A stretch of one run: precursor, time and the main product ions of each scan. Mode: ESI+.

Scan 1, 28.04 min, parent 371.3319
109.101=7; 125.138=6; 149.135=7; 161.135=7; 268.264=100; 269.264=19; 270.207=8; 283.265=27; 300.069=7; 324.329=8

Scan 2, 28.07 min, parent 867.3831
251.074=4; 359.132=3; 453.100=4; 453.168=100; 454.169=29; 454.362=4; 455.170=17; 457.278=4; 467.194=3; 744.854=3

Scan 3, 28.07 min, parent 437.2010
125.002=27; 132.981=27; 164.925=27; 174.991=31; 191.061=31; 235.036=28; 270.972=28; 303.116=100; 304.344=35; 337.136=29

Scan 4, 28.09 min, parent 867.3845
226.949=4; 253.145=2; 301.172=3; 347.970=3; 437.179=3; 453.053=3; 453.167=100; 454.171=25; 455.173=11; 456.175=4

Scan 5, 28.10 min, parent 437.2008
231.060=21; 235.039=21; 251.033=19; 256.022=32; 283.016=20; 303.115=100; 304.122=27; 346.203=22; 380.184=22; 409.267=20

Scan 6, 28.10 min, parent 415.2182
91.056=6; 107.086=12; 119.086=100; 120.088=13; 135.081=30; 136.083=5; 267.125=9; 297.279=41; 298.287=6; 323.193=6

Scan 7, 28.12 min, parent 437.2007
98.986=47; 102.092=44; 135.115=45; 155.026=40; 177.088=47; 207.120=53; 259.094=62; 268.022=42; 303.119=100; 408.173=45

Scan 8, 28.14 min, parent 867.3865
386.084=3; 437.193=5; 439.186=3; 453.168=100; 453.777=3; 454.171=32; 455.168=10; 455.240=4; 456.169=4; 586.217=2

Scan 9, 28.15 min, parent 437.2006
107.083=2; 119.086=3; 120.090=3; 206.029=3; 227.034=3; 234.049=3; 253.088=3; 303.122=12; 377.190=3; 437.195=100

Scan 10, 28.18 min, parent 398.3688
107.049=9; 129.091=7; 149.059=11; 163.112=12; 184.075=13; 267.126=16; 274.014=8; 296.293=7; 309.278=100; 310.282=28

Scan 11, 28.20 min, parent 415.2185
107.086=21; 117.068=7; 119.085=100; 120.088=20; 134.070=5; 135.081=30; 149.062=6; 283.262=7; 297.278=34; 298.283=8

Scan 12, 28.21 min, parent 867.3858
106.954=3; 158.962=4; 184.075=3; 437.193=3; 453.167=100; 454.170=25; 455.167=11; 456.165=4; 540.545=3; 650.681=3

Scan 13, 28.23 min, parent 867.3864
356.901=2; 437.193=9; 438.051=3; 453.167=100; 454.167=33; 455.169=14; 456.164=5; 588.379=2; 625.308=2; 822.801=2

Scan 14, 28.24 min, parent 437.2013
121.105=13; 158.967=13; 219.144=13; 227.061=14; 229.081=12; 257.181=13; 303.120=100; 374.096=12; 381.251=12; 392.148=12

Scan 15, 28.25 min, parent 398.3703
109.098=6; 163.112=4; 184.073=15; 219.171=4; 256.003=8; 267.123=8; 300.961=4; 309.278=100; 310.281=31; 311.285=7

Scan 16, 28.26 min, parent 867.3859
184.075=2; 197.068=2; 200.964=2; 226.947=3; 270.969=2; 285.987=2; 437.198=9; 453.167=100; 454.170=31; 455.170=16

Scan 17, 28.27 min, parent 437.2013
97.024=17; 155.034=17; 159.120=19; 174.991=19; 189.005=17; 221.056=21; 238.112=17; 303.120=100; 337.203=17; 407.192=17

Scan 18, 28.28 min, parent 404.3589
102.092=8; 151.069=3; 153.023=4; 157.026=4; 184.072=12; 261.098=3; 270.278=100; 271.283=26; 272.282=7; 293.183=3

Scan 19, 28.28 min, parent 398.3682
107.048=7; 135.122=6; 184.071=9; 205.131=5; 255.998=8; 262.063=7; 264.261=6; 267.125=17; 309.278=100; 310.283=12

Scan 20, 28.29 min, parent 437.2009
155.004=27; 184.069=42; 219.040=24; 220.028=26; 221.050=26; 243.086=24; 303.122=100; 337.039=25; 359.113=24; 390.283=26

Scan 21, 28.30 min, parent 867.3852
226.949=2; 437.191=9; 438.198=5; 438.301=2; 453.168=100; 453.263=3; 454.170=27; 455.167=12; 456.168=3; 725.524=3

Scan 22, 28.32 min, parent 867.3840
187.110=3; 221.138=2; 312.911=3; 366.144=3; 437.191=5; 453.167=100; 454.173=28; 455.172=17; 456.171=3; 725.582=2

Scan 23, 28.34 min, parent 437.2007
131.115=17; 153.129=22; 157.070=23; 185.095=19; 199.032=20; 219.033=16; 260.132=20; 303.119=100; 315.046=20; 337.139=29

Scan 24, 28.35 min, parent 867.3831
135.002=2; 185.973=2; 366.144=2; 437.187=4; 453.167=100; 453.233=2; 454.172=27; 455.166=12; 456.279=2; 578.836=2

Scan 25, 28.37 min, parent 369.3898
97.110=3; 107.087=3; 167.185=4; 172.139=3; 197.018=4; 254.916=3; 283.265=5; 324.327=100; 325.329=28; 369.386=11

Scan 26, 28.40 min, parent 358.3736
102.090=25; 106.087=83; 119.086=22; 125.096=21; 159.030=24; 245.731=33; 336.076=25; 340.361=100; 340.418=21; 341.356=36

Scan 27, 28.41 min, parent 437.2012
136.083=24; 161.027=21; 169.049=21; 181.033=20; 181.090=23; 184.073=19; 256.117=19; 259.104=20; 303.119=100; 304.121=22

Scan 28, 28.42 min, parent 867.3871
128.107=2; 160.117=2; 226.952=4; 282.989=2; 374.361=3; 437.200=4; 453.168=100; 454.168=29; 455.170=10; 456.173=3

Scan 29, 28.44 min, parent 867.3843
204.087=2; 362.925=2; 390.397=2; 437.189=8; 438.191=3; 452.533=3; 453.168=100; 454.171=30; 455.168=23; 456.170=4

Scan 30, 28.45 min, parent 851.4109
119.082=3; 184.072=2; 226.950=3; 237.122=3; 366.144=3; 437.193=100; 438.198=33; 439.202=13; 439.277=3; 453.165=4

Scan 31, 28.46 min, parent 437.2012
114.974=17; 131.000=19; 145.015=15; 156.150=17; 175.117=15; 210.199=17; 252.869=15; 290.134=15; 303.123=100; 331.188=17

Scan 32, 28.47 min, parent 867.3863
158.967=3; 384.191=2; 437.194=5; 438.191=3; 453.168=100; 454.170=33; 455.049=2; 455.171=15

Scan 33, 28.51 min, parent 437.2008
119.086=18; 136.096=20; 169.051=19; 184.088=20; 221.064=16; 229.080=16; 285.143=16; 303.120=100; 340.291=17; 419.326=16

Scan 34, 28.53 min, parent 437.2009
125.003=27; 155.068=14; 157.060=16; 163.112=14; 255.097=17; 269.093=16; 303.119=100; 304.124=19; 384.214=16; 407.166=15

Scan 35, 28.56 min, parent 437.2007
100.077=19; 124.998=20; 155.073=22; 303.122=100; 304.143=27; 305.121=20; 311.278=19; 367.145=21; 368.201=21; 391.208=19

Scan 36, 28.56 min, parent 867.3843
284.000=2; 388.184=3; 429.834=3; 437.190=4; 449.151=2; 453.168=100; 454.169=37; 455.168=11; 456.176=3; 703.817=3

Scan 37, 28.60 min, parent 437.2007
109.022=13; 124.938=12; 169.047=13; 183.043=16; 184.068=23; 191.113=12; 283.161=14; 303.119=100; 304.121=35; 368.193=13

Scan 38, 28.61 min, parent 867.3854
204.096=2; 226.947=3; 339.016=2; 437.195=4; 438.201=2; 453.167=100; 454.170=23; 455.166=13; 456.168=4; 528.859=2

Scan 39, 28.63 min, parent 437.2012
124.998=19; 126.100=22; 154.144=23; 169.049=23; 184.976=20; 190.081=25; 282.080=21; 303.116=100; 329.078=21; 345.068=22

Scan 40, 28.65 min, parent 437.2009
96.961=19; 113.046=17; 119.086=31; 175.075=17; 259.094=20; 303.119=100; 304.128=27; 321.142=17; 327.036=19; 340.291=20

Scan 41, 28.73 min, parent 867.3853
437.190=2; 453.168=100; 454.170=27; 455.167=15

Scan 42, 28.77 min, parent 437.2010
90.980=13; 103.077=13; 120.090=19; 121.043=14; 167.061=13; 303.121=100; 309.139=17; 311.103=13; 353.189=13; 419.779=13

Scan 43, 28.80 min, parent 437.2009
119.086=14; 135.080=14; 155.006=14; 189.000=13; 221.120=16; 260.013=13; 303.122=100; 304.129=23; 346.262=13; 421.209=14

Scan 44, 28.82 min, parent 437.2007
119.088=12; 155.111=10; 170.045=10; 195.114=10; 259.102=10; 266.059=10; 303.119=100; 304.129=14; 331.072=11; 337.097=11

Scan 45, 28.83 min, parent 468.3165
104.108=34; 123.116=5; 124.998=13; 161.095=6; 184.073=100; 185.076=14; 186.076=5; 258.107=7; 267.122=8; 285.236=8

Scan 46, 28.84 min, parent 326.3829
98.980=4; 147.184=5; 150.096=4; 151.052=4; 163.107=4; 179.033=4; 184.207=4; 186.221=67; 253.176=4; 326.378=100

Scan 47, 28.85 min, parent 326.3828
97.073=8; 98.984=6; 155.857=6; 179.174=6; 184.208=16; 185.897=7; 186.221=100; 187.222=9; 188.227=6; 246.158=6

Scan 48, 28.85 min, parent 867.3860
226.950=2; 437.192=4; 438.201=2; 453.168=100; 454.170=23; 455.168=13; 456.172=3

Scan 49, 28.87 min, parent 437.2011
107.007=15; 107.092=15; 125.000=15; 157.063=29; 181.044=25; 184.073=24; 303.120=100; 304.124=49; 363.152=16; 407.172=16

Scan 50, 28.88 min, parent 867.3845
437.195=4; 453.167=100; 454.170=27; 455.167=14; 456.168=3

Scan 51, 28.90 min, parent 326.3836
98.985=6; 109.063=5; 120.979=6; 123.118=5; 135.080=5; 184.204=16; 186.221=100; 187.227=15; 240.971=5; 255.764=5

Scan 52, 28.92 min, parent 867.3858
437.193=3; 453.167=100; 454.171=34; 455.168=13; 456.174=4

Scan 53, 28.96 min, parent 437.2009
119.085=10; 219.044=13; 222.035=10; 264.056=10; 273.100=9; 286.118=10; 303.120=100; 304.120=22; 307.861=11; 368.170=11

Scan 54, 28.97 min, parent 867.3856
453.168=100; 454.170=25; 455.167=11; 456.167=7

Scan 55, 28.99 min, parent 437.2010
109.102=10; 157.063=10; 169.050=10; 184.895=10; 303.119=100; 304.121=21; 331.213=10; 407.179=15; 408.177=15; 435.234=10

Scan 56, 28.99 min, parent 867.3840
437.198=2; 453.168=100; 454.170=23; 455.169=12; 456.172=3

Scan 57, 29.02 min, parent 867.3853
453.168=100; 454.169=28; 455.168=10; 456.165=3

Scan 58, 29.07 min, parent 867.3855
437.188=2; 453.168=100; 454.169=32; 455.170=12; 456.170=4

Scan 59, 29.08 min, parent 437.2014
121.093=11; 129.102=10; 132.960=10; 175.046=10; 244.097=10; 288.122=10; 303.121=100; 304.124=20; 382.299=11; 407.183=14

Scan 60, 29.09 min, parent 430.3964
107.086=5; 119.085=13; 133.067=4; 135.081=9; 311.295=100; 312.297=21; 313.302=3

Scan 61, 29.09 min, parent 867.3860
453.167=100; 454.169=24; 455.165=10; 456.175=3

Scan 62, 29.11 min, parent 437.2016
119.085=8; 132.102=15; 135.119=7; 143.015=8; 182.065=7; 255.951=7; 303.119=100; 304.118=12; 304.145=9; 335.110=10

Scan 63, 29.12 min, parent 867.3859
453.167=100; 454.170=31; 455.170=13; 456.166=3

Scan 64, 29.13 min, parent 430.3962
119.086=14; 129.054=2; 133.064=3; 135.082=8; 311.294=100; 312.298=22; 313.301=3

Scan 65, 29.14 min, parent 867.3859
437.192=3; 453.168=100; 454.170=26; 455.172=10; 456.176=3

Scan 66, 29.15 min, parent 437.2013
119.087=10; 135.085=12; 157.069=13; 159.075=12; 184.071=12; 240.005=9; 303.119=100; 304.117=13; 305.132=12; 387.941=11

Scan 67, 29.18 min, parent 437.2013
115.055=8; 137.086=9; 144.032=9; 149.014=8; 159.077=11; 232.264=8; 280.060=9; 303.118=100; 304.125=14; 305.127=13

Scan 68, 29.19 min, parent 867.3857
453.167=100; 454.171=27; 455.169=16; 456.176=3

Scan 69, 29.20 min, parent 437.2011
95.098=9; 107.084=8; 125.001=8; 136.081=10; 157.063=10; 175.149=9; 303.121=100; 304.116=23; 345.822=13; 368.083=9

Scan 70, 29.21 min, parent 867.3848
437.195=4; 453.168=100; 454.171=30; 455.168=18; 456.169=3

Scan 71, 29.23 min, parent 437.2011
119.094=17; 226.953=12; 229.083=16; 235.036=16; 241.112=12; 303.119=100; 304.128=21; 338.087=14; 419.261=13; 421.381=14

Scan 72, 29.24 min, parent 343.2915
125.000=9; 139.112=9; 184.072=100; 185.090=11; 240.237=34; 247.927=9; 264.266=49; 265.266=14; 275.167=8; 325.714=9

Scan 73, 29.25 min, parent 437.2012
121.094=9; 135.083=12; 141.074=7; 161.097=8; 184.053=7; 184.076=8; 265.281=8; 266.809=8; 291.028=8; 303.119=100

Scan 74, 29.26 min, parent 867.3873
453.167=100; 454.170=28; 455.169=15; 456.168=3

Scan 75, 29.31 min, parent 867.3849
437.191=4; 453.167=100; 454.170=27; 455.170=10; 456.172=3

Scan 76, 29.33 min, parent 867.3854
437.189=2; 453.167=100; 454.170=28; 455.167=18; 456.170=3

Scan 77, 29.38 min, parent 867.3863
437.196=2; 453.168=100; 454.168=28; 455.167=13; 456.174=2

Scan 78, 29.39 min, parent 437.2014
137.061=6; 137.083=6; 166.061=6; 169.052=6; 203.055=6; 259.094=9; 303.118=100; 304.127=11; 351.174=6; 435.508=10

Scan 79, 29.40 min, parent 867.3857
437.192=2; 453.168=100; 454.171=23; 455.169=13

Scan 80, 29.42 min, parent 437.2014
119.087=10; 139.149=7; 159.075=7; 184.074=8; 259.095=12; 266.296=8; 300.255=7; 303.119=100; 304.122=20; 431.946=7

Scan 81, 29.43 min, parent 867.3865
437.193=2; 453.167=100; 454.169=31; 455.170=12; 456.171=5

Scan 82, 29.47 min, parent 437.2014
135.080=11; 149.132=9; 217.030=10; 250.987=8; 251.776=8; 303.121=100; 304.120=19; 305.132=12; 419.074=8; 421.650=7

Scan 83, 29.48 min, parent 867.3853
453.168=100; 454.171=32; 455.168=12; 456.170=2

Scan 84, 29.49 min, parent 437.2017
119.089=19; 155.065=11; 169.048=18; 235.030=19; 259.092=19; 303.119=100; 304.123=14; 305.121=11; 342.307=10; 402.820=10

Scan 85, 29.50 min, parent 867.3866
437.196=3; 453.167=100; 454.170=26; 455.168=14; 456.171=3

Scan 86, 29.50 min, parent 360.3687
91.055=55; 92.057=10; 158.965=6; 173.047=6; 175.067=6; 180.857=6; 268.299=100; 269.301=35; 270.297=6; 341.355=6

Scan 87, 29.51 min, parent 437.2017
121.088=11; 136.079=7; 146.980=8; 245.117=8; 303.120=100; 304.126=25; 305.132=13; 330.056=8; 335.124=9; 335.161=8

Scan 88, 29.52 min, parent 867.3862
437.195=3; 453.167=100; 454.170=33; 455.171=14; 456.173=4

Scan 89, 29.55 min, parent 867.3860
437.192=4; 453.168=100; 454.170=24; 455.168=14; 456.168=4

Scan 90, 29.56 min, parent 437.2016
107.015=9; 119.085=15; 146.982=15; 155.059=9; 162.032=11; 169.049=10; 203.052=10; 303.120=100; 304.126=31; 378.175=15

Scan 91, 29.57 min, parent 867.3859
453.168=100; 454.170=27; 455.167=12; 456.166=3

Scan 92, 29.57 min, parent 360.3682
91.055=27; 92.059=6; 93.070=4; 106.106=4; 133.105=4; 155.125=4; 259.024=4; 268.300=100; 269.308=10; 272.155=5

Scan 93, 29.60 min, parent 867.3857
453.167=100; 454.171=27; 455.170=14; 456.167=3

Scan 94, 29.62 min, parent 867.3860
437.188=3; 453.167=100; 454.169=27; 455.170=15; 456.172=4

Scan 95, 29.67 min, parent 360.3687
91.054=51; 92.057=5; 106.087=5; 171.034=4; 239.864=5; 268.300=100; 269.300=37; 339.192=5; 358.370=9; 360.363=30

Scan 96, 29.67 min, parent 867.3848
437.191=3; 453.168=100; 454.171=29; 455.169=11

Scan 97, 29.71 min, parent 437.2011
104.109=5; 116.986=6; 143.001=5; 159.078=5; 189.941=5; 303.121=100; 304.125=6; 311.804=7; 332.767=6; 341.954=7

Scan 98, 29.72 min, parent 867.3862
453.168=100; 454.172=26; 455.169=13; 456.170=5

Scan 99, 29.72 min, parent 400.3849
102.092=2; 144.030=2; 170.912=2; 184.073=11; 188.018=2; 311.294=100; 312.297=30; 313.303=3; 320.109=3; 400.380=4

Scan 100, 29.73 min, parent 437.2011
127.038=8; 166.043=9; 169.048=9; 177.088=9; 184.070=14; 259.099=16; 303.121=100; 304.123=10; 322.240=9; 357.146=11

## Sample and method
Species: Homo sapiens
Instrument: maXis
Study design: Sputum samples from people with cystic fibrosis are compared with samples from non-CF (healthy) individuals by LC-MS/MS on a maXis instrument. The design supports a comparison of disease groups.
Clinical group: cystic fibrosis
Material: sputum
Method: maXis instrument, HPLC
Title: CF sputum HPLC CF v non-CF maxis
Tags: Cystic Fibrosis
